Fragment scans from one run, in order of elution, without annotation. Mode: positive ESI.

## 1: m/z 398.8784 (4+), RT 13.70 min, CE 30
123.0803:5 129.0550:4 140.1430:100 141.1469:8 168.3490:3 169.3416:4 225.7382:3 545.4924:10 545.9882:7 579.8010:4 601.5542:12 602.0566:17 602.5630:5 625.2514:3 657.6100:8 658.1222:11 658.6188:4 950.8376:12 951.8395:6 1062.9473:17 1063.9740:10 1090.9749:3 1175.0747:9 1176.1069:6 1203.1119:6

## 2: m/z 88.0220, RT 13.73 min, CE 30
56.0506:5 60.0819:5 69.0706:8 70.0662:100 72.9988:12

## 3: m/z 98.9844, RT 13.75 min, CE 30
54.9186:1 57.0345:1 58.0294:1 70.0662:1 71.0499:1 83.0861:1 98.9845:100

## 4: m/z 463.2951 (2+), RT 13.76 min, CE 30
81.0705:2 83.0502:100 84.0534:4 85.0288:3 89.0604:56 98.0966:3 99.0807:3 115.0753:5 116.1077:6 124.1126:2 127.0759:9 142.1225:22 158.1175:8 246.1693:21 247.1716:3

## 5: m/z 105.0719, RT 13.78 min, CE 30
60.0817:25 73.0466:52 90.0596:5 91.0567:100 105.0702:28

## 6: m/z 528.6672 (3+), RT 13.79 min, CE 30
113.0605:6 115.0755:2 116.1079:20 127.0759:4 142.1224:3 158.1171:100 159.1214:7 446.2697:4 665.4269:3

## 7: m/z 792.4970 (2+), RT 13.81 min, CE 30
113.0601:5 116.1076:23 127.0756:4 142.1235:2 158.1189:100 159.1212:7 398.2531:3 446.2752:6

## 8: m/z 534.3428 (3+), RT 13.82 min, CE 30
113.0601:5 115.0752:3 116.0701:18 117.1097:3 123.0803:3 127.0744:4 158.1177:100 159.1213:7 169.1182:3 186.3094:3 291.8315:3 398.2533:4 446.2758:5 665.4202:4 924.6669:4 1439.2197:4

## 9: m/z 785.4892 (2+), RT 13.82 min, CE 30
113.0604:5 116.1079:21 127.0759:4 142.1223:3 158.1171:100 159.1213:6 398.2567:3 446.2708:8 591.3889:3 603.3850:4

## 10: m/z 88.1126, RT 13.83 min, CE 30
56.0506:5 60.0817:6 68.0504:3 69.0706:5 70.0662:100 72.0451:3 72.9988:11

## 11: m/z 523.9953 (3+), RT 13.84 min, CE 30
113.0604:6 116.1080:20 127.0760:5 142.1222:3 158.1171:100 159.1216:8 416.2701:2 446.2707:4 573.3715:2 591.3793:9 592.3903:3

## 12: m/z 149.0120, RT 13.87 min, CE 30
50.0408:17 67.0942:16 68.0110:17 72.9692:29 84.9603:100 93.0707:27 121.0290:52

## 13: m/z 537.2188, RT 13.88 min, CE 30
58.0663:4 59.0502:17 59.8984:4 83.0502:7 93.0988:4 97.0653:4 148.0393:9 171.0983:4 206.0814:100 239.0681:79 444.2530:4

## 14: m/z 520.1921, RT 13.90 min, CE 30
57.0345:6 59.0501:27 83.0495:3 87.0450:3 89.0604:6 117.0905:2 134.0969:3 137.0354:6 148.0392:23 160.0756:2 163.0135:11 181.0242:7 193.0728:5 206.0814:100 207.0844:5 239.0680:94 240.0708:5

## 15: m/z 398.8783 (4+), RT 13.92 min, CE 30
111.0998:3 123.0803:4 133.8674:4 136.9108:3 140.1430:100 141.1469:13 153.9816:3 175.5850:3 485.4576:5 545.4924:4 545.9882:7 562.7099:4 601.5543:12 602.0583:14 657.6100:10 658.1222:7 671.6170:5 950.8376:6 951.8395:10 1062.9543:15 1063.9740:10 1175.0747:11 1176.1069:9 1202.0835:6 1203.1119:8

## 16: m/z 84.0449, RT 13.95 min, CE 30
55.0552:13 56.0506:22 67.0551:1 71.0902:1 71.9524:1 84.0454:100

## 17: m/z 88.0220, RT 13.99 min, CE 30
56.0506:5 60.0817:4 69.0706:5 70.0662:100 72.9987:12

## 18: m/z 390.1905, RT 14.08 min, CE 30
57.0709:2 59.0503:100 74.0970:10 76.0766:8 88.0762:3 95.0862:3 149.0594:70 150.0638:5

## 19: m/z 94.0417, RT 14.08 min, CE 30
53.0398:53 61.0292:45 66.0474:100 67.0551:93 91.0551:53

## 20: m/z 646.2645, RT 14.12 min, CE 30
52.9918:7 70.7486:25 71.8397:8 149.0593:100 183.2013:8 185.5040:8 315.5939:8

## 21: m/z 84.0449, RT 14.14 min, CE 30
53.0394:1 55.0552:13 56.0506:19 71.9530:1 84.0454:100

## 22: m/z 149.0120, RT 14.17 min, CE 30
60.0676:4 84.9604:11 105.0338:100 106.0384:4 136.0338:3 137.1740:3

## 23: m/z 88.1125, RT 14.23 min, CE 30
56.0506:4 60.0817:4 68.0504:2 69.0706:3 70.0662:100 72.0451:3 72.9988:14

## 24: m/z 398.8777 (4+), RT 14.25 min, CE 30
111.0443:4 119.0852:6 120.0886:5 129.6424:4 136.6104:3 140.1431:100 141.1469:10 148.1623:4 158.6692:3 173.2106:3 189.8739:3 202.6596:3 361.4639:3 485.4576:4 545.4924:8 545.9882:4 601.5542:15 602.0583:10 657.6100:15 658.1222:10 658.6188:8 950.8376:9 951.8395:7 1062.9543:14 1063.9740:8 1175.0747:10 1176.0686:6

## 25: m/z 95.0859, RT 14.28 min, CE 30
55.0551:9 67.0552:66 71.9988:17 93.0707:12 95.0861:100

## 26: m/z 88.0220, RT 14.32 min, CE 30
55.0551:2 56.0502:4 60.0817:6 68.0503:4 69.0706:6 70.0662:100 72.9987:13

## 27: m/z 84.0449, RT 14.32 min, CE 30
55.0552:14 56.0506:19 56.9659:1 68.0253:1 71.9530:1 84.0454:100

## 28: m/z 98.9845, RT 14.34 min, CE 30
55.0551:1 58.0294:1 70.0656:1 71.0499:1 83.0861:2 91.9266:1 98.9845:100

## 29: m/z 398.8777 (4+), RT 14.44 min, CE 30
111.0443:4 119.6244:4 123.0803:6 140.1430:100 141.1469:9 177.8329:4 178.1550:3 220.6687:4 327.2381:4 335.2597:5 494.3115:4 545.4924:12 546.0002:6 601.5559:20 602.0583:7 602.5630:7 615.0717:5 615.5783:4 657.6100:10 658.1222:8 658.6188:6 950.8376:10 951.8395:5 1062.9543:16 1063.9740:9 1175.0747:11 1176.0686:9 1434.1067:6

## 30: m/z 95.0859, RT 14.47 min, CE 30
55.0551:23 67.0552:75 95.0861:100

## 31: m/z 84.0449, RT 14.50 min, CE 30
55.0552:14 56.0506:18 56.9659:1 71.9530:1 84.0454:100

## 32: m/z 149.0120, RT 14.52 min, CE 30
84.9605:100 99.0050:14 105.0348:29 121.0290:19 135.1666:13

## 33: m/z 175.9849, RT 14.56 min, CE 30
74.9383:4 84.9604:8 86.0070:3 88.0221:100 89.0257:3 98.9846:3 113.9638:3 114.9570:22 115.9643:14 116.9727:13 117.9800:22 130.0326:85 131.0362:5 132.9672:11 133.9747:2 143.9589:5 149.0230:4 161.9693:6

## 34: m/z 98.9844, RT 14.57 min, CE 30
50.0287:1 55.0551:1 71.0499:1 83.0861:1 87.0458:1 98.9845:100

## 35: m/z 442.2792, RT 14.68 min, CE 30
57.0709:2 107.0493:5 121.0288:6 137.0229:4 147.0650:18 149.0590:11 163.1128:3 205.1227:2 219.1749:12 267.1217:14 295.1170:100 296.1190:8 305.0802:3 306.0831:4 333.0759:17 351.1818:20 352.1826:2 425.0997:3

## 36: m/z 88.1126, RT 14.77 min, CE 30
56.0506:6 60.0817:8 69.0706:3 70.0662:100 72.0451:3 72.9987:14

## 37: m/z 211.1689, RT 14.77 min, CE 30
57.0709:36 67.0551:24 69.0707:33 71.0862:22 73.0407:16 81.0707:43 83.0860:61 85.0287:34 93.0707:19 95.0861:100 97.1016:28 101.0968:25 107.0858:19 109.1011:74 111.0807:38 113.0966:19 119.0852:19 121.1022:18 123.1179:33 133.1010:23 135.1175:15 137.0963:26 141.0913:20 151.1488:51 168.1752:20 175.1490:44 193.1593:33 211.1686:87

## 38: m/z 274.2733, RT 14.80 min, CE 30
51.8982:1 57.0709:5 69.0712:2 71.0862:2 81.0706:3 83.0861:3 88.0762:2 95.0862:3 97.0644:2 101.0602:2 106.0871:2 107.0858:2 109.1013:4 111.0443:2 113.0602:1 123.1165:4 133.1025:1 151.1136:1 163.1483:2 220.1846:1 256.2092:3 257.1530:3 274.2725:100

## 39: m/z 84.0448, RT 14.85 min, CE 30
55.0552:14 56.0506:19 67.0551:1 84.0454:100

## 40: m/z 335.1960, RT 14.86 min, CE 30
57.0708:5 71.9999:2 81.0706:2 97.0653:2 101.0602:2 123.0816:3 219.1743:73 220.1784:4 247.1705:100 248.1729:8

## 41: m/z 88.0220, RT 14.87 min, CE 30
55.0551:3 56.0506:4 60.0819:6 69.0707:8 70.0662:100 72.9987:14

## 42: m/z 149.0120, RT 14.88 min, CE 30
61.9900:14 74.0003:16 84.9604:100 105.0337:26 121.0290:18

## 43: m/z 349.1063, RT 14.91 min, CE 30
136.0624:3 170.0734:2 289.0850:22 307.0965:6 331.0955:100 332.0982:12 333.0755:3 349.1063:22

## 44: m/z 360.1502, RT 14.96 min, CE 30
55.0551:36 57.0709:59 66.9340:29 69.0706:33 69.9706:26 72.9727:30 74.0976:37 83.0861:34 85.0652:35 88.0770:72 95.0862:45 97.1016:45 107.0869:32 109.1013:61 119.0864:33 121.1023:45 123.0816:36 163.0752:31 256.2286:100 269.7917:26 279.2328:32

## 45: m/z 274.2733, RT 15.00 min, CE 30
57.0709:5 69.0706:3 71.0862:4 71.8767:2 83.0861:2 85.1017:2 95.0862:5 97.1016:3 99.0817:1 101.0602:3 106.0871:2 109.1013:5 123.1178:3 137.1329:2 149.0231:2 163.1483:2 203.1806:2 211.2064:2 212.1528:3 221.1172:3 239.1281:2 256.2092:3 274.2725:100

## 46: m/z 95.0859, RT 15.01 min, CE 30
55.0551:21 67.0550:76 70.0506:40 84.9768:9 95.0861:100

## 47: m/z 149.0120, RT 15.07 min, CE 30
84.9604:100 105.0337:24 107.0501:67 121.0290:29

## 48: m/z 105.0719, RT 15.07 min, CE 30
53.0394:5 60.0818:23 72.0498:4 73.0466:53 90.0604:8 91.0567:100 105.0704:21

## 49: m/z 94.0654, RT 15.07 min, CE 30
53.0394:4 61.0297:5 63.0738:2 67.0551:4 72.9739:2 80.0122:2 91.0156:2 94.0656:100

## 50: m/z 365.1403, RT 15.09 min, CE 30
57.0709:4 88.0760:7 233.1910:3 275.0755:4 291.1041:16 309.1175:2 317.0827:3 319.0620:6 321.1164:7 333.1158:4 335.0966:41 336.1575:6 349.1130:4 350.1292:3 351.1253:100 352.1259:9 365.1426:10

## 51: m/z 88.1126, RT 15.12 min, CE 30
56.0506:6 60.0817:7 68.0503:2 69.0706:4 70.0662:100 72.9988:12

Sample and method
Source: Homo sapiens
MS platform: Agilent 6545 QTOF
Sample: strain: MDA-MB-231; extract: 80% methanol; genotype: KDM2B knockdown (shKDM2B); material: breast cancer cells; chromatography: Reversed phase; Agilent InfityLab Poroshell 120 SB-C18 (100 x 2.1mm, 2.7um)
Study: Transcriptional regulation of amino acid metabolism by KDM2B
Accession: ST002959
